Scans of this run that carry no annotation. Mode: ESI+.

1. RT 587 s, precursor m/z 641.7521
mzs <- c(563.357, 505.317, 497.298, 496.308, 468.781, 468.280, 467.296, 450.259, 449.260, 448.280, 447.279, 439.264, 411.235, 410.745, 409.252, 402.239, 391.219, 389.237, 381.228, 380.235, 351.713, 333.178, 331.195, 313.185, 186.118, 177.106, 133.083, 117.087)
intensities <- c(4191, 6635, 5732, 8442, 9940, 9306, 4538, 4172, 4614, 4096, 9306, 4672, 4250, 3982, 6386, 5156, 9999, 9096, 4577, 6635, 4768, 4751, 4172, 4096, 4538, 4558, 3999, 5039)

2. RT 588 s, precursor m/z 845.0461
mzs <- c(845.047, 843.535, 842.652, 842.552, 841.875, 841.555, 820.181, 796.522, 795.516, 791.481, 791.158, 790.820, 790.485, 790.155, 737.468, 679.428, 622.394, 621.394, 563.351, 506.316, 505.311, 447.274, 389.238, 234.169, 186.118, 175.122, 117.084, 115.070)
intensities <- c(9999, 365, 72, 82, 126, 76, 91, 119, 72, 106, 147, 242, 419, 432, 178, 109, 81, 156, 162, 70, 134, 132, 142, 72, 72, 81, 132, 91)

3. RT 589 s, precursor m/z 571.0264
mzs <- c(571.026, 564.359, 559.554, 505.314, 496.801, 496.307, 448.275, 447.272, 438.262, 409.245, 390.235, 389.232, 387.219, 380.228, 331.194, 184.882, 175.123, 157.115, 117.088, 97.066)
intensities <- c(9999, 222, 148, 412, 152, 198, 194, 320, 176, 287, 176, 554, 178, 275, 308, 165, 203, 183, 214, 157)

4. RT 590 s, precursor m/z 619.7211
mzs <- c(619.720, 593.357, 563.344, 539.978, 535.320, 505.307, 477.279, 447.275, 419.238, 405.230, 390.241, 389.227, 361.200, 313.178, 233.161, 175.123, 157.114, 117.084, 115.069, 108.084, 87.038)
intensities <- c(9999, 179, 179, 169, 139, 175, 120, 232, 131, 142, 140, 273, 119, 139, 197, 270, 181, 236, 150, 141, 144)

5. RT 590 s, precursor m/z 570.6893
mzs <- c(570.688, 563.351, 561.332, 522.505, 506.313, 505.308, 503.290, 466.791, 458.271, 448.274, 447.271, 409.744, 409.251, 389.232, 371.220, 363.169, 331.226, 331.191, 313.184, 148.052, 117.085)
intensities <- c(9999, 190, 195, 142, 185, 251, 132, 190, 145, 136, 359, 155, 155, 227, 136, 166, 136, 206, 179, 158, 199)

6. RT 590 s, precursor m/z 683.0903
mzs <- c(683.090, 680.399, 679.904, 679.659, 679.411, 667.898, 663.740, 634.726, 634.393, 634.050, 563.344, 535.320, 519.310, 468.268, 453.268, 447.267, 446.266, 433.256, 432.250, 431.252, 429.257, 421.223, 419.236, 380.229, 255.146, 157.114, 117.083, 115.070)
intensities <- c(9999, 260, 154, 154, 115, 148, 140, 124, 150, 200, 135, 165, 176, 132, 168, 145, 155, 131, 173, 127, 115, 128, 122, 144, 133, 122, 219, 122)

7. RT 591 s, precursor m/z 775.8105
mzs <- c(775.811, 772.785, 769.455, 728.119, 727.785, 727.450, 727.119, 726.770, 722.095, 721.761, 712.095, 709.432, 683.422, 681.416, 556.327, 548.330, 491.277, 447.753, 419.240, 391.212, 389.226, 377.201, 349.168, 188.094, 175.124, 133.077, 115.070, 89.056)
intensities <- c(9999, 131, 126, 125, 172, 200, 470, 261, 168, 245, 139, 187, 126, 160, 156, 130, 198, 158, 140, 146, 222, 185, 148, 145, 158, 164, 138, 193)

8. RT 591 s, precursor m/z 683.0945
mzs <- c(683.095, 681.406, 681.187, 679.659, 679.423, 668.406, 651.406, 634.394, 621.389, 579.349, 563.348, 505.312, 482.300, 477.281, 475.275, 463.263, 395.227, 389.231, 388.227, 361.205, 359.207, 313.188, 275.137, 205.138, 177.107, 175.125, 147.096, 133.078)
intensities <- c(9999, 90, 91, 97, 143, 106, 86, 91, 103, 107, 103, 105, 100, 140, 105, 110, 101, 117, 99, 148, 88, 99, 101, 88, 95, 124, 101, 115)

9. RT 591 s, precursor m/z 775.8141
mzs <- c(775.813, 741.432, 739.431, 729.099, 727.789, 727.456, 727.117, 726.775, 721.774, 697.766, 683.089, 651.404, 585.333, 549.326, 548.331, 505.781, 505.294, 483.280, 461.263, 454.760, 438.756, 431.749, 431.250, 417.250, 389.221, 177.103, 133.080, 87.043)
intensities <- c(9999, 134, 182, 160, 157, 348, 385, 180, 204, 282, 162, 171, 153, 140, 146, 135, 139, 174, 153, 162, 135, 140, 137, 135, 146, 231, 196, 187)

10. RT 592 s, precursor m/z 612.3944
mzs <- c(609.613, 609.371, 603.387, 590.030, 563.354, 511.818, 511.312, 505.316, 482.797, 482.291, 477.284, 453.780, 453.270, 447.272, 424.757, 419.242, 409.245, 395.234, 390.234, 389.232, 375.216, 366.218, 361.204, 351.712, 351.209, 313.187, 303.160, 117.085)
intensities <- c(3881, 3032, 3069, 3735, 3393, 3357, 3952, 4062, 5307, 6391, 5161, 4494, 8881, 8608, 4387, 8481, 9999, 8139, 3105, 7709, 3105, 3972, 4909, 3772, 4223, 3808, 3610, 4819)

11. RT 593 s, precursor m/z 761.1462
mzs <- c(761.148, 757.972, 753.468, 714.767, 714.424, 713.118, 712.784, 712.448, 712.109, 707.110, 706.767, 641.384, 526.322, 520.310, 477.287, 468.283, 465.251, 453.271, 446.258, 424.258, 419.244, 418.241, 417.751, 417.251, 331.193, 133.079, 117.086, 115.071)
intensities <- c(9999, 120, 132, 108, 142, 112, 202, 349, 167, 123, 228, 112, 116, 132, 127, 110, 136, 118, 132, 116, 135, 158, 158, 112, 108, 156, 108, 109)

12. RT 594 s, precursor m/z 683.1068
mzs <- c(683.107, 679.444, 668.414, 667.404, 621.402, 577.353, 563.360, 562.341, 548.341, 519.320, 505.318, 493.292, 490.299, 461.279, 447.284, 433.264, 424.257, 409.255, 403.237, 389.238, 377.207, 374.716, 374.217, 313.189, 233.167, 133.082, 117.087, 115.071)
intensities <- c(9999, 115, 71, 98, 124, 78, 125, 70, 75, 98, 200, 74, 115, 88, 138, 90, 73, 143, 83, 152, 126, 72, 90, 71, 69, 72, 188, 87)

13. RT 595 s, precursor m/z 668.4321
mzs <- c(668.431, 621.400, 563.360, 511.322, 505.319, 497.313, 468.284, 447.282, 446.273, 439.765, 439.265, 438.274, 419.250, 417.257, 410.246, 395.237, 389.240, 371.232, 333.181, 331.199, 175.129, 117.088, 115.073, 108.082, 99.078, 87.042)
intensities <- c(9999, 88, 169, 81, 193, 77, 99, 151, 77, 94, 128, 89, 80, 111, 107, 86, 204, 112, 103, 82, 121, 123, 132, 109, 133, 77)

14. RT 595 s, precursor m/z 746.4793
mzs <- c(746.479, 743.789, 726.455, 704.678, 698.113, 697.781, 697.442, 692.108, 683.424, 667.409, 593.368, 541.827, 535.334, 468.798, 468.283, 446.775, 439.267, 405.233, 396.229, 388.733, 388.227, 337.198, 333.181, 319.161, 175.127, 151.080, 133.083, 97.062)
intensities <- c(9999, 174, 234, 105, 255, 234, 204, 169, 98, 97, 103, 97, 98, 108, 100, 105, 119, 103, 144, 164, 103, 98, 103, 110, 127, 140, 113, 123)

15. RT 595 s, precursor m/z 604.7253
mzs <- c(604.725, 563.358, 549.347, 505.325, 496.310, 489.307, 447.280, 438.773, 438.274, 431.768, 431.275, 402.749, 402.250, 380.232, 375.224, 373.732, 373.232, 371.228, 351.220, 344.217, 186.117, 117.089)
intensities <- c(9999, 154, 150, 204, 112, 201, 163, 124, 213, 172, 212, 134, 120, 234, 188, 121, 118, 128, 134, 183, 126, 122)

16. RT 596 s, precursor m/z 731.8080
mzs <- c(731.809, 729.463, 729.113, 728.794, 712.461, 695.447, 683.449, 683.108, 682.772, 681.433, 678.092, 668.423, 651.416, 637.400, 519.322, 461.277, 446.271, 439.264, 424.263, 410.744, 345.194, 333.183, 195.121, 177.113, 151.080, 133.083, 117.089, 99.077)
intensities <- c(9999, 230, 176, 109, 115, 180, 290, 274, 303, 120, 202, 105, 165, 135, 146, 111, 136, 166, 136, 116, 124, 164, 104, 128, 162, 121, 149, 160)

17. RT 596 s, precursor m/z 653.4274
mzs <- c(653.425, 605.401, 563.367, 545.356, 505.328, 477.304, 475.795, 475.297, 463.278, 460.288, 449.269, 447.285, 446.283, 433.274, 405.238, 402.243, 391.226, 389.242, 371.233, 333.183, 313.195, 233.170, 175.131, 157.119, 117.089, 115.073, 108.083, 87.040)
intensities <- c(9999, 144, 149, 131, 245, 121, 122, 185, 121, 123, 204, 282, 125, 162, 139, 144, 114, 191, 190, 142, 144, 142, 231, 169, 223, 134, 176, 131)

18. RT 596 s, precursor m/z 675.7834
mzs <- c(674.089, 673.763, 654.422, 654.092, 653.760, 653.422, 606.381, 548.345, 519.825, 519.323, 505.324, 490.298, 467.297, 461.784, 461.286, 447.284, 432.763, 432.262, 409.259, 403.245, 389.244, 377.207, 374.222, 342.210, 313.196, 175.130, 151.083, 117.089)
intensities <- c(3964, 4323, 5385, 8793, 8720, 7655, 4018, 4323, 3945, 6865, 9691, 6503, 7206, 4611, 8847, 5786, 4360, 5278, 5190, 4306, 9999, 6015, 8988, 4558, 5371, 7695, 4665, 7353)

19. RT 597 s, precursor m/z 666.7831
mzs <- c(664.094, 663.430, 622.406, 621.405, 565.347, 563.367, 526.328, 505.326, 497.312, 468.291, 449.264, 447.284, 438.281, 410.245, 409.258, 391.224, 389.245, 381.229, 380.238, 371.231, 351.213, 313.192, 233.170, 177.108, 175.130, 117.088, 99.078)
intensities <- c(5131, 8017, 4443, 4902, 5859, 6620, 5258, 8920, 5185, 8954, 8442, 9877, 4938, 4619, 9467, 7875, 9081, 4902, 9169, 5307, 4531, 5219, 6567, 4282, 7187, 9999, 8759)

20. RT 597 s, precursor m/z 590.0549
mzs <- c(590.053, 587.886, 587.619, 587.370, 585.448, 563.369, 545.348, 524.339, 506.325, 505.325, 491.304, 447.291, 438.782, 438.280, 409.256, 401.251, 389.246, 371.233, 233.170, 175.129, 157.122, 117.087, 108.085, 99.080)
intensities <- c(9999, 147, 184, 130, 136, 227, 112, 117, 126, 386, 141, 173, 171, 110, 207, 119, 146, 115, 247, 154, 238, 179, 195, 159)

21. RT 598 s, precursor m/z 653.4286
mzs <- c(653.428, 637.404, 621.412, 563.365, 549.351, 533.341, 521.321, 505.323, 475.297, 467.299, 463.281, 449.266, 447.285, 438.282, 437.276, 431.266, 417.257, 409.264, 405.237, 389.247, 388.236, 255.154, 233.169, 186.122, 175.129, 117.088, 115.073, 108.084)
intensities <- c(9999, 93, 180, 161, 101, 92, 131, 133, 109, 105, 112, 92, 171, 101, 100, 93, 91, 100, 94, 124, 91, 92, 90, 94, 99, 193, 116, 122)

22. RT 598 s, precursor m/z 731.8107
mzs <- c(731.810, 728.479, 725.469, 683.447, 683.118, 651.417, 607.398, 563.367, 505.321, 483.293, 477.297, 475.797, 446.275, 439.267, 424.263, 419.253, 409.259, 395.247, 389.228, 381.224, 349.178, 328.196, 322.187, 233.171, 157.119, 147.102, 117.089, 115.073)
intensities <- c(9999, 90, 98, 180, 133, 99, 101, 160, 98, 91, 79, 84, 144, 91, 105, 99, 83, 77, 178, 94, 94, 84, 78, 88, 81, 80, 88, 77)

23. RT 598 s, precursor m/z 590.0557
mzs <- c(590.055, 586.676, 585.468, 563.371, 525.344, 506.326, 505.331, 496.824, 467.807, 467.304, 447.286, 438.280, 400.257, 390.247, 389.244, 371.239, 351.214, 331.205, 313.194, 235.088, 186.121, 175.135, 137.104, 117.090, 108.085, 101.094)
intensities <- c(9999, 127, 99, 100, 104, 128, 139, 113, 103, 215, 338, 156, 107, 116, 431, 195, 134, 140, 168, 102, 131, 103, 105, 148, 120, 113)

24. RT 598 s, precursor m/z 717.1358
mzs <- c(717.136, 715.443, 714.961, 714.110, 682.684, 682.429, 681.428, 669.102, 668.770, 668.439, 668.099, 653.422, 651.426, 637.403, 579.374, 526.334, 523.302, 518.326, 468.290, 446.283, 439.276, 419.253, 410.252, 406.240, 391.226, 389.238, 194.115, 157.120)
intensities <- c(9999, 117, 119, 112, 119, 116, 141, 198, 184, 242, 145, 123, 158, 110, 135, 145, 170, 134, 111, 126, 122, 111, 195, 125, 173, 115, 111, 185)

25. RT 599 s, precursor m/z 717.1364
mzs <- c(717.136, 715.470, 697.458, 696.457, 695.441, 682.678, 668.776, 668.440, 668.094, 662.760, 599.366, 521.312, 505.334, 504.323, 491.314, 483.297, 477.290, 447.281, 424.265, 405.238, 402.250, 395.242, 391.221, 347.198, 197.112, 177.110, 133.085, 117.088)
intensities <- c(9999, 120, 97, 135, 94, 94, 99, 146, 101, 93, 92, 138, 100, 114, 125, 146, 106, 114, 122, 99, 94, 114, 117, 109, 163, 169, 111, 200)

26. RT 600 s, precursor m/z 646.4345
mzs <- c(621.416, 533.341, 505.327, 504.822, 504.317, 496.324, 475.299, 466.294, 463.284, 447.288, 446.274, 438.275, 417.759, 417.256, 409.259, 405.240, 389.244, 388.237, 371.236, 359.216, 351.217, 347.195, 313.192, 233.169, 191.126, 172.104, 133.081, 117.089)
intensities <- c(4948, 6454, 8940, 4487, 5956, 5566, 8920, 4108, 5068, 8974, 7602, 5273, 6147, 8442, 7704, 7792, 9999, 7363, 5395, 4331, 6230, 5976, 6952, 5805, 4126, 4624, 4245, 4846)

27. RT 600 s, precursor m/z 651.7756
mzs <- c(649.905, 648.751, 648.417, 637.402, 622.408, 621.409, 579.363, 563.366, 521.315, 505.322, 504.319, 463.282, 447.284, 417.263, 405.236, 395.745, 389.246, 388.239, 380.241, 359.217, 347.200, 331.207, 313.192, 117.089)
intensities <- c(4226, 4829, 3308, 3093, 3032, 4729, 3144, 5131, 3257, 9999, 2917, 3320, 6689, 2944, 4389, 2717, 7875, 4943, 2805, 2741, 3120, 3183, 3156, 5522)

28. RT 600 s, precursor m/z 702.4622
mzs <- c(702.460, 699.765, 699.458, 682.782, 654.426, 654.099, 653.761, 653.430, 651.419, 533.338, 507.307, 505.327, 482.804, 475.294, 460.295, 447.286, 446.275, 419.255, 405.240, 395.745, 395.243, 186.121, 175.130, 157.119, 133.082, 117.089, 115.073, 99.077)
intensities <- c(9999, 148, 176, 137, 216, 178, 200, 245, 153, 128, 150, 132, 132, 123, 113, 152, 213, 289, 137, 114, 140, 147, 134, 158, 157, 211, 203, 129)

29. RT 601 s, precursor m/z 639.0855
mzs <- c(639.084, 637.409, 635.660, 621.407, 593.377, 563.364, 540.341, 535.330, 511.328, 505.325, 482.803, 482.299, 477.292, 453.282, 447.283, 433.264, 419.253, 409.257, 389.242, 371.235, 366.221, 361.210, 331.201, 117.089, 108.083)
intensities <- c(9999, 96, 104, 161, 98, 95, 85, 103, 97, 227, 88, 89, 128, 153, 190, 92, 159, 98, 181, 90, 127, 117, 162, 163, 92)

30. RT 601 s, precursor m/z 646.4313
mzs <- c(643.743, 621.401, 563.365, 533.342, 505.324, 504.314, 503.309, 475.297, 447.283, 446.274, 438.783, 438.277, 417.755, 417.259, 409.761, 409.254, 405.238, 389.241, 388.237, 380.735, 380.240, 359.212, 351.219, 347.195, 330.195, 321.188, 133.084, 117.090)
intensities <- c(4462, 5873, 4731, 6186, 7914, 5742, 4663, 7846, 9687, 9999, 5829, 8207, 4619, 8295, 4978, 7665, 6186, 9013, 5537, 5380, 5224, 8476, 5000, 6816, 5087, 4887, 5087, 5649)

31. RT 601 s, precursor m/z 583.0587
mzs <- c(580.339, 563.362, 525.332, 506.325, 505.325, 503.306, 487.312, 467.804, 467.301, 447.284, 438.782, 438.283, 429.279, 409.755, 409.256, 400.251, 389.245, 387.220, 380.738, 380.239, 371.231, 351.724, 351.217, 331.204, 313.192, 186.118, 175.129, 117.089)
intensities <- c(2632, 3137, 3474, 2749, 5698, 3896, 2766, 4721, 6342, 9999, 4519, 8632, 2749, 2512, 8666, 4855, 9848, 2512, 6205, 5663, 3357, 3017, 3676, 4704, 4992, 3508, 4553, 5580)

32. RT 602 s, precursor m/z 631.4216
mzs <- c(628.732, 563.370, 511.823, 511.326, 505.319, 482.808, 482.305, 477.291, 467.301, 453.284, 447.285, 438.776, 438.277, 433.271, 431.271, 424.765, 424.263, 419.251, 409.259, 395.743, 395.242, 389.240, 380.239, 366.221, 361.215, 344.207, 175.129, 117.088)
intensities <- c(3630, 3960, 3613, 4577, 4157, 4880, 6279, 4035, 4790, 4262, 9023, 3103, 4458, 4321, 7065, 3103, 3523, 4924, 4292, 3523, 9999, 5751, 5947, 3855, 4533, 3945, 6069, 4970)

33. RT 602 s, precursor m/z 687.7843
mzs <- c(687.782, 685.096, 671.668, 671.449, 668.766, 651.428, 639.759, 639.417, 639.080, 638.750, 563.360, 549.356, 540.851, 505.331, 482.301, 468.291, 447.285, 433.265, 419.256, 402.251, 366.223, 175.132, 157.119, 133.083, 117.089, 115.074, 108.083, 99.078)
intensities <- c(9999, 197, 154, 151, 179, 182, 181, 347, 162, 234, 215, 166, 185, 162, 189, 167, 262, 194, 213, 216, 169, 165, 172, 175, 263, 279, 171, 166)

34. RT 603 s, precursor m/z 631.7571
mzs <- c(540.349, 511.830, 505.327, 482.809, 482.304, 467.799, 467.295, 453.284, 452.778, 447.282, 438.775, 438.277, 425.258, 424.765, 424.264, 419.252, 409.259, 402.253, 395.745, 395.241, 389.244, 380.240, 361.211, 357.219, 351.721, 331.206, 313.193, 175.130)
intensities <- c(6562, 3589, 3537, 4751, 5297, 3589, 4602, 5165, 3388, 9999, 4401, 5380, 3969, 6147, 5698, 7489, 4384, 4834, 6015, 7177, 5366, 3405, 3969, 3838, 4187, 3271, 3589, 4751)

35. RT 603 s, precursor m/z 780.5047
mzs <- c(780.506, 777.830, 767.498, 761.148, 734.124, 732.470, 732.147, 731.811, 731.476, 726.803, 702.786, 702.115, 577.364, 491.305, 453.761, 447.272, 424.267, 419.257, 407.217, 396.235, 367.707, 330.191, 172.106, 166.083, 159.139, 144.076, 133.084, 117.089)
intensities <- c(9999, 145, 179, 206, 192, 264, 572, 443, 444, 161, 151, 202, 169, 193, 146, 207, 145, 166, 152, 207, 166, 155, 197, 144, 148, 266, 272, 172)

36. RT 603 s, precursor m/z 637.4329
mzs <- c(635.152, 634.904, 634.755, 621.406, 593.372, 564.365, 563.369, 505.323, 467.300, 447.284, 424.265, 419.258, 389.241, 366.223, 351.218, 331.204, 313.190, 175.131, 157.101, 117.088)
intensities <- c(7114, 3479, 3462, 6308, 3557, 3823, 5776, 5829, 5068, 9999, 4416, 4836, 5795, 4570, 6039, 4646, 6118, 4321, 4377, 6288)

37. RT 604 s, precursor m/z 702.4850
mzs <- c(702.486, 679.471, 621.431, 606.401, 563.387, 505.342, 490.322, 461.298, 447.302, 438.295, 435.268, 432.276, 429.285, 409.273, 403.253, 389.258, 380.253, 371.248, 186.127, 175.138, 133.088, 117.093, 115.078)
intensities <- c(9999, 99, 79, 66, 82, 125, 85, 119, 153, 118, 72, 128, 68, 92, 82, 107, 92, 81, 68, 81, 86, 71, 80)

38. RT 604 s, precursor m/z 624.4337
mzs <- c(624.435, 622.430, 622.042, 621.427, 607.412, 576.392, 563.380, 549.373, 547.365, 540.018, 518.360, 505.344, 491.328, 489.332, 477.996, 460.313, 447.302, 431.288, 409.276, 390.261, 389.259, 375.241, 373.233, 117.092, 108.086, 99.084)
intensities <- c(9999, 145, 678, 163, 176, 129, 234, 162, 129, 216, 128, 326, 135, 168, 125, 118, 117, 198, 193, 118, 256, 228, 125, 193, 136, 167)

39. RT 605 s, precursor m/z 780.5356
mzs <- c(780.535, 777.547, 765.535, 733.179, 732.168, 731.840, 726.493, 717.153, 709.477, 702.491, 702.151, 697.465, 687.463, 683.421, 607.380, 578.382, 570.883, 468.300, 448.282, 439.277, 432.275, 403.262, 395.262, 347.212, 186.126, 151.092, 133.086, 87.045)
intensities <- c(9999, 148, 126, 126, 164, 205, 226, 182, 163, 133, 268, 130, 142, 144, 139, 204, 127, 126, 126, 144, 154, 173, 130, 139, 122, 130, 246, 149)

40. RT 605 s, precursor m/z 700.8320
mzs <- c(698.141, 697.809, 697.472, 697.138, 679.473, 668.442, 667.436, 621.427, 563.388, 519.347, 506.346, 505.344, 490.821, 490.321, 467.313, 461.302, 447.302, 438.296, 433.281, 432.278, 402.270, 389.256, 380.750, 351.232, 233.180, 186.128, 175.136, 117.093)
intensities <- c(3496, 5463, 9999, 9032, 5297, 3198, 3235, 4475, 4582, 3996, 3781, 5512, 3664, 3305, 3149, 7114, 5893, 3842, 3674, 7397, 3508, 5810, 3376, 3186, 4223, 3913, 3198, 6039)

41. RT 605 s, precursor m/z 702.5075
mzs <- c(702.509, 699.510, 680.498, 679.499, 668.467, 667.452, 621.451, 609.416, 563.406, 548.380, 505.360, 496.351, 493.327, 490.338, 467.331, 447.318, 438.302, 435.277, 432.289, 409.290, 403.267, 389.273, 380.264, 331.222, 313.213, 175.141, 157.131, 151.090)
intensities <- c(9999, 92, 101, 94, 67, 65, 127, 64, 104, 73, 120, 77, 73, 105, 89, 190, 105, 82, 73, 118, 133, 121, 64, 66, 75, 99, 70, 62)

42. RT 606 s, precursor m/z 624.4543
mzs <- c(624.454, 622.449, 622.062, 621.449, 607.440, 596.940, 563.406, 550.394, 549.387, 505.361, 492.348, 491.346, 489.339, 487.345, 468.335, 467.337, 447.315, 438.313, 433.300, 431.302, 409.289, 389.270, 380.264, 373.256, 371.267, 317.210, 313.214, 117.097)
intensities <- c(9999, 115, 617, 151, 85, 103, 192, 91, 99, 243, 107, 149, 132, 106, 96, 102, 215, 99, 135, 159, 116, 194, 102, 83, 96, 94, 111, 112)

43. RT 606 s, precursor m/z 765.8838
mzs <- c(765.885, 763.545, 762.184, 737.536, 721.842, 718.839, 717.848, 717.517, 717.190, 716.849, 712.181, 711.848, 709.491, 702.173, 688.166, 672.819, 651.455, 477.325, 476.322, 453.316, 432.285, 417.287, 410.283, 403.771, 393.217, 381.255, 374.250, 360.228)
intensities <- c(9999, 114, 115, 106, 113, 143, 110, 213, 310, 202, 110, 126, 122, 217, 108, 124, 106, 139, 125, 113, 126, 133, 143, 127, 108, 111, 137, 110)

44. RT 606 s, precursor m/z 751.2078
mzs <- c(751.208, 731.526, 719.257, 704.144, 703.498, 703.173, 702.838, 702.508, 702.173, 697.511, 591.416, 540.392, 521.354, 519.367, 511.862, 511.363, 504.344, 468.318, 461.312, 453.310, 449.297, 446.307, 439.307, 432.291, 396.761, 361.234, 117.098, 99.087)
intensities <- c(9999, 152, 129, 182, 182, 189, 466, 625, 321, 161, 130, 136, 133, 171, 137, 151, 134, 160, 143, 174, 142, 209, 219, 141, 142, 205, 315, 139)

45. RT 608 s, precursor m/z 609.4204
mzs <- c(609.419, 563.384, 561.361, 525.355, 506.343, 505.340, 496.331, 467.309, 447.300, 438.795, 438.292, 433.284, 409.268, 390.270, 389.260, 380.247, 331.213, 313.204, 233.175, 215.125, 175.137, 157.127, 117.092, 108.086, 99.081, 89.061, 87.044)
intensities <- c(9999, 161, 141, 105, 104, 331, 182, 115, 256, 119, 125, 104, 196, 147, 251, 120, 159, 202, 130, 102, 90, 90, 181, 104, 89, 92, 107)

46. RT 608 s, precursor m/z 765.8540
mzs <- c(765.853, 730.227, 722.141, 721.481, 717.149, 708.958, 687.801, 687.463, 679.467, 614.896, 606.905, 563.367, 556.852, 555.368, 511.346, 496.831, 469.292, 447.297, 440.279, 439.260, 393.212, 389.245, 388.251, 331.215, 313.198, 188.106, 99.081)
intensities <- c(9999, 107, 117, 157, 146, 117, 131, 107, 147, 156, 109, 144, 162, 114, 154, 106, 153, 223, 128, 105, 109, 171, 149, 151, 129, 119, 160)

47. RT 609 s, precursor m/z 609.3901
mzs <- c(609.390, 564.358, 563.353, 505.315, 496.304, 467.799, 467.291, 447.276, 438.271, 429.273, 409.251, 389.236, 387.222, 380.230, 371.227, 351.210, 313.181, 157.117, 117.085, 108.080)
intensities <- c(9999, 107, 130, 140, 149, 94, 77, 240, 95, 75, 122, 200, 87, 151, 69, 100, 103, 88, 103, 76)

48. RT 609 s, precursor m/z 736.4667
mzs <- c(736.468, 734.718, 723.469, 688.784, 688.437, 688.107, 687.768, 687.432, 682.751, 679.431, 672.754, 623.385, 511.312, 504.301, 497.298, 483.283, 468.276, 467.268, 463.277, 446.265, 439.765, 439.263, 424.253, 409.246, 395.230, 361.204, 175.124, 117.086)
intensities <- c(9999, 114, 125, 161, 174, 409, 296, 309, 158, 142, 155, 169, 131, 121, 115, 119, 114, 203, 134, 148, 112, 125, 189, 132, 116, 124, 149, 141)

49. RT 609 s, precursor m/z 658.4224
mzs <- c(658.420, 656.399, 651.408, 621.392, 610.058, 593.363, 563.353, 505.312, 482.297, 477.280, 467.290, 453.279, 448.278, 447.280, 429.263, 424.254, 419.251, 409.248, 390.240, 389.234, 380.229, 366.212, 313.187, 175.127, 157.115, 117.087, 115.071, 108.082)
intensities <- c(9999, 130, 120, 184, 108, 153, 149, 157, 106, 125, 153, 120, 115, 289, 109, 115, 137, 119, 133, 125, 115, 125, 176, 149, 120, 226, 157, 191)

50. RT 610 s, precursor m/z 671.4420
mzs <- c(668.087, 637.390, 621.395, 579.347, 563.352, 533.329, 505.314, 504.306, 503.297, 496.313, 475.786, 467.289, 463.271, 447.277, 446.772, 446.267, 438.274, 417.248, 409.251, 405.230, 390.241, 389.234, 347.191, 175.126)
intensities <- c(8139, 4782, 7079, 6645, 4912, 6596, 6918, 5922, 5214, 4638, 5410, 5473, 3964, 8617, 3996, 6386, 5888, 7416, 6791, 4943, 5122, 9999, 4558, 4365)

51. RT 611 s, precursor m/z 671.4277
mzs <- c(637.372, 621.382, 579.333, 563.345, 562.339, 506.306, 505.304, 504.798, 504.295, 475.278, 463.262, 447.266, 446.262, 438.260, 417.240, 405.223, 389.232, 347.181, 331.191, 330.179, 133.080, 117.082)
intensities <- c(3869, 5810, 3933, 6132, 4968, 3711, 7099, 3486, 5859, 4714, 4091, 9999, 6703, 7612, 5971, 4602, 5429, 4060, 4250, 4697, 3852, 6274)

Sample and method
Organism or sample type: Mus musculus
Acquired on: maXis
Study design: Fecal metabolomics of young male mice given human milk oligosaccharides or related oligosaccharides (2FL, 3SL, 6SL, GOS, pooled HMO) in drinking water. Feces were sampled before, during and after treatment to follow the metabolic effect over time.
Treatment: 3SL in drinking water
Treatment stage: Pre-treatment
Time: d2 before treamtent
Method: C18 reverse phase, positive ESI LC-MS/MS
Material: feces
Repository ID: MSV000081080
